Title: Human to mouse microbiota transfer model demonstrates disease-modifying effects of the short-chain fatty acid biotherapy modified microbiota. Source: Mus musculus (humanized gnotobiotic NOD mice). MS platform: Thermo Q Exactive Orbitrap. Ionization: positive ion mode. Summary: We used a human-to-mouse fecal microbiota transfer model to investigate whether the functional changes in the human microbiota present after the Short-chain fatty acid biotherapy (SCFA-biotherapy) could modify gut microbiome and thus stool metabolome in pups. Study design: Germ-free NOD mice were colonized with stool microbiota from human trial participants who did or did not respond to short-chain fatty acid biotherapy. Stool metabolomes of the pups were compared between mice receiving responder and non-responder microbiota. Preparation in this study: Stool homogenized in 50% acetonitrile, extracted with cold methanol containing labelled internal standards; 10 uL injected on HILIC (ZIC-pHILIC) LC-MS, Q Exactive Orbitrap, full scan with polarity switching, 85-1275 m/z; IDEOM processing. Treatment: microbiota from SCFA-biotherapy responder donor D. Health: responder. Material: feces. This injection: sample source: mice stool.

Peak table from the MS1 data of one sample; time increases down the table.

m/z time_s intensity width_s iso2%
316.188 343 1.9e6 83 -
403.256 343 1.1e6 21 -
328.224 344 2.6e6 29 -
393.215 344 1.1e6 24 -
426.322 345 3.4e6 18 -
240.123 345 2.1e6 54 -
105.055 345 1.8e6 70 -
639.325 346 2.8e6 21 -
192.069 346 1.5e6 101 -
365.172 346 1.0e6 5 -
485.229 346 9.8e5 20 -
362.254 346 3.4e6 21 -
338.172 346 2.0e6 22 -
367.210 346 1.2e6 21 -
401.142 346 1.1e6 51 -
397.198 347 1.1e6 14 -
226.119 348 1.1e6 53 -
373.246 349 2.3e6 15 -
336.192 349 2.1e6 21 -
324.190 349 1.7e6 13 -
640.327 349 9.9e5 18 -
351.155 350 1.8e6 12 -
364.270 350 1.2e6 4 -
347.243 350 1.1e6 14 -
329.151 351 3.0e6 19 -
332.183 351 2.4e6 21 -
425.240 351 2.1e6 16 -
362.193 351 1.5e6 24 -
378.249 351 1.4e6 8 -
348.157 351 1.3e6 14 -
292.118 351 1.1e6 29 -
393.222 351 1.1e6 7 -
410.164 351 9.8e5 10 -
206.049 351 9.6e5 36 -
318.203 352 4.9e6 8 -
391.207 352 2.8e6 8 -
231.134 352 2.5e6 26 -
556.299 352 2.4e6 11 -
613.282 352 2.3e6 11 -
352.187 352 1.8e6 15 -
318.166 352 1.6e6 22 -
368.230 352 1.6e6 8 -
344.182 352 1.3e6 16 -
323.161 352 1.3e6 19 -
208.097 352 1.2e6 19 -
281.162 352 1.1e6 8 -
276.181 353 2.1e6 8 -
430.267 353 1.8e6 7 -
320.163 353 1.7e6 15 -
542.272 353 1.4e6 13 -
501.245 353 1.3e6 26 -
340.185 353 1.3e6 13 -
616.188 353 1.3e6 33 -
273.124 353 1.2e6 6 -
392.217 353 1.1e6 12 -
347.158 353 1.0e6 25 -
295.129 353 1.0e6 46 -
315.145 353 1.0e6 8 -
282.133 353 1.0e6 21 -
378.202 353 1.0e6 24 -
401.240 353 9.9e5 11 -
444.213 353 9.7e5 15 -
279.136 354 2.5e6 73 -
239.139 354 2.5e6 10 -
425.192 354 2.4e6 13 -
188.129 354 2.1e6 16 -
313.122 354 1.7e6 53 -
314.208 354 1.5e6 14 -
184.097 354 1.5e6 18 -
186.113 354 1.4e6 24 -
312.156 354 1.4e6 33 -
296.169 354 1.4e6 8 -
266.139 354 1.3e6 10 -
381.211 354 1.2e6 32 -
240.087 354 1.2e6 33 -
389.203 354 1.1e6 24 -
423.178 354 9.9e5 5 -
331.198 355 2.3e6 76 -
369.167 355 2.0e6 11 -
350.174 355 1.9e6 21 -
227.176 355 1.8e6 11 -
252.123 355 1.2e6 44 -
100.083 355 1.1e6 7 -
302.172 355 1.0e6 24 -
400.270 355 1.0e6 20 -
218.159 356 2.7e6 14 -
262.165 356 1.7e6 43 -
269.150 356 1.1e6 15 -
361.140 356 1.1e6 14 -
189.070 356 1.3e6 15 -
304.151 356 1.1e6 39 -
194.082 356 1.0e6 49 -
290.172 357 2.2e6 56 -
100.069 357 1.2e6 10 -
217.119 357 1.2e6 47 -
254.114 357 1.1e6 35 -
306.149 358 3.8e6 31 -
303.146 358 1.7e6 35 -
320.183 358 1.6e6 15 -
184.061 359 3.9e6 48 -
174.022 359 3.5e6 47 -
196.097 359 1.6e6 62 -
373.233 359 1.1e6 10 -
349.152 360 3.6e6 32 -
200.092 360 2.2e6 43 -
206.084 360 1.2e6 12 -
215.139 361 1.7e6 81 -
86.096 361 1.3e6 7 -
216.124 361 1.2e6 63 -
204.143 362 4.1e6 66 -
267.134 362 3.4e6 95 -
138.092 362 1.8e6 42 -
286.177 362 1.8e6 60 -
224.092 362 1.0e6 57 -
246.170 363 4.1e6 81 -
188.092 363 3.2e6 51 -
255.087 363 2.4e6 79 -
174.113 363 2.3e6 47 -
190.052 363 1.8e6 41 -
241.071 363 1.6e6 33 -
132.102 363 1.4e6 54 -
144.066 363 9.8e5 84 -
234.153 364 2.1e6 35 -
198.077 364 1.6e6 43 -
100.069 364 1.4e6 8 -
214.119 364 1.3e6 13 -
312.193 364 1.1e6 48 -
271.030 364 1.1e6 15 -
217.064 364 1.0e6 55 -
281.150 365 3.9e6 67 -
351.168 365 9.8e5 10 -
315.156 365 9.8e5 8 -
213.075 366 9.8e5 51 -
148.097 369 1.1e6 17 -
287.076 369 1.0e6 24 -
186.022 370 1.5e6 6 -
336.192 370 1.1e6 9 -
284.112 370 1.0e6 40 -
166.087 370 9.6e5 102 -
302.208 371 2.9e6 6 -
223.108 371 1.1e6 37 -
228.123 371 1.1e6 49 -
329.151 372 2.9e6 9 -
318.203 372 2.6e6 9 -
230.158 372 1.7e6 44 -
218.103 372 1.4e6 62 -
202.108 372 1.4e6 60 -
241.118 372 1.4e6 48 -
312.108 372 1.4e6 19 -
310.147 372 1.4e6 34 -
298.128 372 1.3e6 45 -
265.119 372 1.3e6 45 -
240.069 372 1.2e6 5 -
304.166 372 1.2e6 13 -
201.076 372 1.1e6 10 -
185.129 372 1.1e6 47 -
296.170 372 1.1e6 15 -
248.150 372 1.1e6 35 -
190.108 373 5.0e6 9 -
225.122 373 3.8e6 65 -
285.076 373 3.7e6 44 -
171.113 373 2.6e6 109 -
254.103 373 2.5e6 56 -
382.150 373 1.7e6 24 -
144.102 373 1.6e6 6 -
247.129 373 1.5e6 48 -
214.108 373 1.4e6 54 -
352.139 373 1.4e6 24 -
246.124 373 1.3e6 8 -
210.077 373 1.2e6 47 -
242.103 373 1.2e6 57 -
228.087 373 1.2e6 47 -
232.118 373 1.2e6 64 -
296.113 373 1.1e6 22 -
250.130 373 1.1e6 15 -
325.092 373 1.1e6 8 -
271.129 373 1.1e6 44 -
366.202 373 1.0e6 11 -
254.150 374 4.7e6 37 -
257.071 374 4.6e6 57 -
224.103 374 3.7e6 58 -
242.114 374 3.2e6 9 -
272.112 374 2.3e6 59 -
273.066 374 2.3e6 64 -
226.108 374 2.0e6 53 -
258.134 374 1.6e6 17 -
130.087 374 1.6e6 46 -
162.059 374 1.6e6 35 -
235.060 374 1.3e6 27 -
192.087 374 1.3e6 39 -
274.129 374 1.2e6 44 -
260.113 374 1.1e6 64 -
397.113 374 1.1e6 15 -
270.098 375 3.4e6 46 -
334.164 375 2.1e6 33 -
380.134 375 1.8e6 43 -
256.118 375 1.6e6 25 -
342.155 375 1.5e6 36 -
213.124 375 1.4e6 35 -
277.119 375 1.4e6 12 -
